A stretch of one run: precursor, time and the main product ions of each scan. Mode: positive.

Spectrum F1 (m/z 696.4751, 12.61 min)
95.0823 5
142.1594 9
147.1129 6
156.1199 6
211.0411 5
215.0861 6
264.2656 8
311.2866 5
317.2776 6
340.3296 5
371.3453 5
416.1824 8
432.8723 6
493.2197 5
496.2485 5
511.1720 6
527.3477 6
547.2809 5
560.4081 5
560.5003 100
560.5836 7
561.5036 44
562.5048 8
563.5089 7
625.4755 5
628.0236 7
629.5090 7
630.5119 6
635.5886 5
648.3871 5
652.5750 6
657.6375 6
679.4974 6
680.5965 5
694.5452 7
694.6352 23

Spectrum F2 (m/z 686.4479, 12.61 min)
89.0572 10
123.1140 8
131.0372 12
132.1066 11
133.0863 7
133.1024 7
135.1214 8
145.8210 9
147.0527 8
149.1283 8
173.1269 9
263.8328 12
311.6866 9
317.2084 13
318.2061 9
330.9626 8
336.3721 12
361.3615 7
372.2346 12
381.2130 7
385.3422 8
397.2251 10
404.3568 11
406.3459 8
520.2730 8
560.3375 7
560.4978 100
561.5051 37
563.5179 7
619.5352 15
625.5551 8
682.6361 11
683.5229 7
683.6313 9
684.5306 7
684.5870 13

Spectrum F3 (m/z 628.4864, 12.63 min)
124.0838 3
139.1083 3
213.1422 3
241.1110 4
257.2391 3
263.2477 3
269.2517 3
270.2476 2
271.9201 2
284.2780 3
286.8613 2
313.2733 5
313.3231 2
319.2128 2
341.3083 3
342.3043 3
352.2320 2
454.0813 2
456.7157 3
464.9689 2
516.9918 3
532.9758 3
537.1925 2
554.5157 2
558.4220 3
559.7004 3
560.4344 3
560.5006 100
561.5031 40
561.6057 3
562.5037 12
563.5051 4
575.5568 3
593.5103 2
595.4994 2
611.4581 3

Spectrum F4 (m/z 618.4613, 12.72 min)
80.9457 12
98.8606 7
117.0672 10
161.0846 13
168.9701 6
197.1308 9
215.0924 8
242.2682 7
247.2192 12
264.2678 13
266.2898 7
276.0281 9
282.0751 11
297.2823 12
323.1049 8
363.2428 7
384.1460 8
425.7969 8
432.4846 9
437.6677 7
451.2544 7
507.6913 9
513.4003 8
528.5136 7
548.4594 7
554.5724 8
560.4329 6
560.5048 100
561.5054 59
561.6038 9
563.3497 10
565.7397 9
574.3588 7
588.4365 7
603.6268 6
616.5808 16

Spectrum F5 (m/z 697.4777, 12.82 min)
87.0419 12
89.0552 14
101.0684 14
121.0666 11
140.9671 9
160.0311 12
162.0999 13
187.1475 12
190.0167 10
217.1900 11
263.0354 13
310.3119 10
327.2044 8
340.3033 10
341.3236 10
369.3478 9
397.1650 10
416.2628 9
420.9931 9
426.1522 10
519.6511 15
542.4728 11
559.4993 12
560.5017 100
560.5744 10
560.6094 10
560.6257 17
561.5083 53
562.5236 12
633.5194 18
639.4897 11
649.3887 11
654.5864 9
694.6211 43
694.7222 10
695.6255 17

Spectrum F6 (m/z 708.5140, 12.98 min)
115.0797 2
115.9793 3
184.0768 3
216.9127 3
218.2557 3
219.1318 2
262.8722 2
308.7150 3
388.0797 2
399.0866 2
439.2044 5
440.2079 3
487.6960 3
494.6658 3
495.2682 60
496.2710 21
497.2768 4
540.4769 2
551.3322 70
551.4724 3
552.3351 24
553.3393 9
554.5520 2
607.0704 2
607.3925 95
608.3954 46
609.3983 12
610.4023 4
662.5118 3
663.2881 2
663.4555 100
663.6002 2
664.4594 31
665.4615 17
665.6116 3
674.6784 2

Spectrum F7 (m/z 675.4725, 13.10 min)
91.0495 12
111.0654 12
117.0671 14
191.1755 13
199.0557 10
204.1276 16
216.9183 11
231.1391 11
264.2578 14
292.2971 12
307.1046 11
309.2772 13
310.3129 12
418.4287 11
439.2084 13
475.0517 11
495.2664 62
496.2624 10
502.4818 11
551.3282 100
552.3314 17
555.3802 11
556.5005 12
571.4561 10
571.5797 11
575.4835 15
599.5551 12
607.3930 56
608.4157 13
617.5011 24
618.5356 23
660.6191 11
663.4556 61
664.4432 14
668.6602 12
672.5844 18

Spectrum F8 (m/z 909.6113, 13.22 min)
90.9753 7
96.1319 5
107.9679 5
124.0842 26
125.0854 7
165.9648 5
184.0737 4
192.9962 5
206.1334 8
206.8686 4
216.9383 6
226.9493 10
243.9381 4
244.2860 4
247.1649 100
248.1678 18
268.9590 4
271.8946 4
283.0192 11
286.9819 5
337.2718 4
362.9305 11
410.8521 7
510.7986 4
511.8100 4
627.5423 5
633.4999 4
666.4808 5
720.7890 4
770.5854 5
781.5498 9
782.5716 5
783.5861 4
820.8878 4
873.6883 4
907.5137 10

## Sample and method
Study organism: Homo sapiens
Instrument: maXis
Preparation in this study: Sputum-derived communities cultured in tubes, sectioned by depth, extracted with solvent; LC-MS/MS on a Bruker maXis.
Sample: treatment: tobramycin; material: sputum culture section
Data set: 3D WinCF Tubes
Tags: cystic fibrosis
MassIVE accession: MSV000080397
